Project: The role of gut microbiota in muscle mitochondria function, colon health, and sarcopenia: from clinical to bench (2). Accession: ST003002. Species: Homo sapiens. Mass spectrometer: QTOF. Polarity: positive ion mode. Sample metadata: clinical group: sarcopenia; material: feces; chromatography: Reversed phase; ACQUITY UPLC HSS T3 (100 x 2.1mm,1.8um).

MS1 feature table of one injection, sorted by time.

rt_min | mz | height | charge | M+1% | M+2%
8.81 | 228.129 | 5.6e2 | - | - | -
8.81 | 125.096 | 4.8e2 | - | - | -
8.82 | 457.366 | 6.1e2 | - | - | -
8.82 | 399.326 | 5.5e2 | - | - | -
8.82 | 485.359 | 4.7e2 | - | - | -
8.83 | 427.356 | 6.8e2 | - | - | -
8.83 | 515.370 | 6.5e2 | - | - | -
8.83 | 501.355 | 4.8e2 | - | - | -
8.84 | 439.356 | 4.0e2 | - | - | -
8.84 | 332.331 | 3.7e2 | - | - | -
8.84 | 335.219 | 3.4e2 | - | - | -
8.84 | 337.235 | 6.9e2 | - | - | -
8.87 | 600.416 | 7.2e2 | 1 | 54 | -
8.87 | 124.024 | 6.5e2 | - | - | -
8.87 | 387.253 | 5.3e2 | - | - | -
8.88 | 279.232 | 1.5e3 | - | - | -
8.88 | 443.351 | 5.0e2 | - | - | -
8.89 | 454.388 | 7.0e2 | - | - | -
8.89 | 521.344 | 2.6e2 | - | - | -
8.90 | 95.085 | 4.6e2 | - | - | -
8.91 | 359.294 | 9.9e2 | - | - | -
8.91 | 443.387 | 5.2e2 | - | - | -
8.91 | 296.258 | 4.9e2 | - | - | -
8.91 | 310.238 | 2.8e2 | - | - | -
8.92 | 377.304 | 1.2e3 | - | - | -
8.92 | 323.273 | 4.1e2 | - | - | -
8.93 | 439.357 | 7.3e2 | - | - | -
8.93 | 515.337 | 4.7e2 | - | - | -
8.93 | 457.330 | 3.0e2 | - | - | -
8.96 | 459.309 | 2.9e2 | - | - | -
8.97 | 455.351 | 5.4e2 | - | - | -
8.98 | 321.240 | 4.9e2 | - | - | -
8.98 | 480.307 | 6.0e2 | - | - | -
8.99 | 407.277 | 7.1e2 | - | - | -
8.99 | 477.318 | 3.6e2 | - | - | -
9.01 | 349.273 | 1.3e3 | - | - | -
9.01 | 501.391 | 1.1e3 | 1 | 38 | -
9.01 | 443.388 | 8.1e2 | - | - | -
9.01 | 425.376 | 8.0e2 | - | - | -
9.01 | 301.216 | 7.8e2 | - | - | -
9.01 | 498.378 | 5.2e2 | - | - | -
9.03 | 438.298 | 7.1e2 | - | - | -
9.03 | 407.367 | 5.0e2 | - | - | -
9.04 | 587.429 | 7.5e2 | - | - | -
9.04 | 575.145 | 4.8e2 | - | - | -
9.06 | 523.265 | 4.5e2 | - | - | -
9.07 | 335.104 | 1.6e3 | 1 | 22 | -
9.07 | 522.355 | 6.9e2 | - | - | -
9.07 | 457.281 | 3.5e2 | - | - | -
9.08 | 618.427 | 6.8e2 | - | - | -
9.09 | 293.211 | 3.8e2 | - | - | -
9.10 | 390.271 | 3.3e2 | - | - | -
9.11 | 429.261 | 8.4e2 | - | - | -
9.11 | 321.241 | 3.6e2 | - | - | -
9.12 | 501.224 | 2.6e2 | - | - | -
9.13 | 482.360 | 3.6e2 | - | - | -
9.13 | 552.272 | 3.5e2 | - | - | -
9.13 | 510.354 | 3.3e2 | - | - | -
9.13 | 317.208 | 5.9e2 | - | - | -
9.13 | 476.300 | 5.9e2 | - | - | -
9.13 | 452.321 | 5.2e2 | - | - | -
9.13 | 553.279 | 4.6e2 | - | - | -
9.13 | 332.279 | 3.0e2 | - | - | -
9.13 | 298.246 | 2.7e2 | - | - | -
9.14 | 453.293 | 1.3e3 | 1 | 35 | -
9.14 | 498.282 | 6.2e2 | - | - | -
9.14 | 277.215 | 6.0e2 | - | - | -
9.14 | 531.365 | 3.0e2 | - | - | -
9.15 | 465.356 | 3.8e2 | - | - | -
9.15 | 312.254 | 3.0e2 | - | - | -
9.15 | 570.915 | 2.6e2 | - | - | -
9.16 | 499.375 | 4.7e2 | - | - | -
9.16 | 526.431 | 3.0e2 | - | - | -
9.16 | 207.159 | 2.9e2 | - | - | -
9.17 | 461.398 | 3.8e2 | - | - | -
9.18 | 342.337 | 8.3e2 | - | - | -
9.18 | 337.235 | 4.6e2 | - | - | -
9.18 | 158.964 | 2.9e2 | - | - | -
9.20 | 281.247 | 4.6e2 | - | - | -
9.20 | 157.018 | 3.9e2 | - | - | -
9.21 | 293.117 | 6.2e2 | - | - | -
9.22 | 423.362 | 6.6e2 | - | - | -
9.22 | 347.124 | 4.2e2 | - | - | -
9.22 | 399.326 | 3.8e2 | - | - | -
9.23 | 358.368 | 8.6e2 | - | - | -
9.23 | 457.366 | 6.9e2 | - | - | -
9.23 | 343.223 | 4.0e2 | - | - | -
9.23 | 191.180 | 6.2e2 | - | - | -
9.25 | 295.227 | 1.1e3 | - | - | -
9.25 | 383.279 | 1.0e3 | - | - | -
9.25 | 317.208 | 5.6e2 | - | - | -
9.25 | 95.086 | 3.9e2 | - | - | -
9.25 | 517.323 | 3.3e2 | - | - | -
9.25 | 321.240 | 3.2e2 | - | - | -
9.25 | 482.404 | 2.7e2 | - | - | -
9.26 | 461.362 | 7.2e2 | - | - | -
9.26 | 452.372 | 4.8e2 | - | - | -
9.26 | 423.271 | 4.7e2 | - | - | -
9.26 | 165.091 | 4.5e2 | - | - | -
9.26 | 312.253 | 3.9e2 | - | - | -
9.26 | 333.203 | 3.6e2 | - | - | -
9.26 | 573.375 | 3.0e2 | - | - | -
9.27 | 453.295 | 3.5e2 | - | - | -
9.27 | 545.343 | 2.9e2 | - | - | -
9.27 | 526.431 | 2.7e2 | - | - | -
9.28 | 575.391 | 5.0e2 | - | - | -
9.28 | 549.375 | 4.7e2 | - | - | -
9.28 | 547.358 | 3.7e2 | - | - | -
9.28 | 89.060 | 3.0e2 | - | - | -
9.28 | 504.337 | 2.8e2 | - | - | -
9.28 | 479.334 | 2.5e2 | - | - | -
9.28 | 344.256 | 5.4e2 | - | - | -
9.28 | 570.456 | 2.8e2 | - | - | -
9.28 | 359.294 | 2.7e2 | - | - | -
9.29 | 463.341 | 3.6e2 | - | - | -
9.30 | 157.018 | 3.5e2 | - | - | -
9.33 | 281.172 | 3.0e2 | - | - | -
9.33 | 442.376 | 4.2e2 | - | - | -
9.33 | 387.216 | 3.1e2 | - | - | -
9.35 | 459.383 | 1.4e3 | 1 | 27 | -
9.35 | 532.337 | 1.0e3 | - | - | -
9.35 | 423.362 | 6.6e2 | - | - | -
9.36 | 368.351 | 7.7e2 | - | - | -
9.36 | 499.375 | 5.8e2 | - | - | -
9.36 | 498.282 | 3.7e2 | - | - | -
9.36 | 461.319 | 3.3e2 | - | - | -
9.38 | 625.264 | 8.8e2 | - | - | -
9.38 | 439.321 | 5.8e2 | - | - | -
9.38 | 464.312 | 4.2e2 | - | - | -
9.39 | 457.331 | 8.2e2 | - | - | -
9.39 | 107.967 | 6.9e2 | - | - | -
9.39 | 479.335 | 2.9e2 | - | - | -
9.40 | 618.426 | 5.7e2 | - | - | -
9.41 | 491.372 | 3.1e2 | - | - | -
9.42 | 261.091 | 1.1e3 | - | - | -
9.42 | 459.310 | 3.3e2 | - | - | -
9.43 | 481.292 | 4.2e2 | - | - | -
9.43 | 333.203 | 3.5e2 | - | - | -
9.43 | 207.159 | 3.2e2 | - | - | -
9.43 | 205.143 | 7.8e2 | - | - | -
9.44 | 335.219 | 3.6e2 | - | - | -
9.45 | 375.250 | 1.5e3 | - | - | -
9.45 | 335.258 | 8.5e2 | - | - | -
9.45 | 293.210 | 2.9e2 | - | - | -
9.46 | 341.206 | 3.0e2 | - | - | -
9.47 | 163.133 | 5.3e2 | - | - | -
9.47 | 80.948 | 4.0e2 | - | - | -
9.47 | 186.119 | 2.7e2 | - | - | -
9.48 | 474.378 | 7.9e2 | - | - | -
9.48 | 481.350 | 2.9e2 | - | - | -
9.51 | 443.351 | 1.0e3 | - | - | -
9.51 | 526.430 | 2.7e2 | - | - | -
9.52 | 501.354 | 1.1e3 | 1 | 39 | -
9.52 | 415.284 | 4.4e2 | - | - | -
9.52 | 452.325 | 3.2e2 | - | - | -
9.52 | 441.336 | 4.4e2 | - | - | -
9.53 | 491.371 | 3.4e2 | - | - | -
9.53 | 461.361 | 3.4e2 | - | - | -
9.55 | 459.346 | 3.1e2 | - | - | -
9.55 | 570.915 | 2.7e2 | - | - | -
9.56 | 301.141 | 9.2e2 | - | - | -
9.56 | 279.158 | 7.0e2 | - | - | -
9.56 | 445.331 | 4.6e2 | - | - | -
9.56 | 298.274 | 4.4e2 | - | - | -
9.57 | 149.023 | 9.9e2 | - | - | -
9.58 | 961.553 | 5.4e2 | - | - | -
9.58 | 229.141 | 3.9e2 | - | - | -
9.59 | 570.457 | 3.2e2 | - | - | -
9.60 | 207.159 | 3.5e2 | - | - | -
9.61 | 382.331 | 3.8e2 | - | - | -
9.62 | 499.375 | 9.5e2 | - | - | -
9.62 | 422.324 | 7.9e2 | - | - | -
9.62 | 401.345 | 3.7e2 | - | - | -
9.62 | 104.993 | 7.8e2 | - | - | -
9.62 | 395.276 | 4.1e2 | - | - | -
9.63 | 341.206 | 1.1e3 | - | - | -
9.63 | 349.273 | 5.1e2 | - | - | -
9.63 | 459.380 | 4.0e2 | - | - | -
9.64 | 497.360 | 1.2e3 | 1 | 39 | -
9.64 | 439.357 | 4.1e2 | - | - | -
9.64 | 1062.632 | 3.7e2 | - | - | -
9.67 | 295.227 | 4.0e2 | - | - | -
9.68 | 591.316 | 3.6e2 | - | - | -
9.69 | 441.372 | 4.2e2 | - | - | -
9.69 | 482.404 | 3.5e2 | - | - | -
9.70 | 570.454 | 2.8e2 | - | - | -
9.71 | 298.274 | 4.1e2 | - | - | -
9.71 | 371.258 | 3.6e2 | - | - | -
9.72 | 479.334 | 5.9e2 | - | - | -
9.72 | 491.372 | 4.6e2 | - | - | -
9.73 | 459.308 | 6.7e2 | - | - | -
9.73 | 481.362 | 5.8e2 | - | - | -
9.73 | 519.327 | 5.8e2 | - | - | -
9.73 | 560.366 | 4.3e2 | - | - | -
9.73 | 576.394 | 4.1e2 | - | - | -
9.73 | 431.277 | 3.2e2 | - | - | -
9.73 | 515.369 | 2.5e2 | - | - | -
9.74 | 524.371 | 1.4e3 | - | - | -
9.74 | 529.349 | 1.3e3 | 1 | 32 | -
9.74 | 501.318 | 1.1e3 | 1 | 31 | -
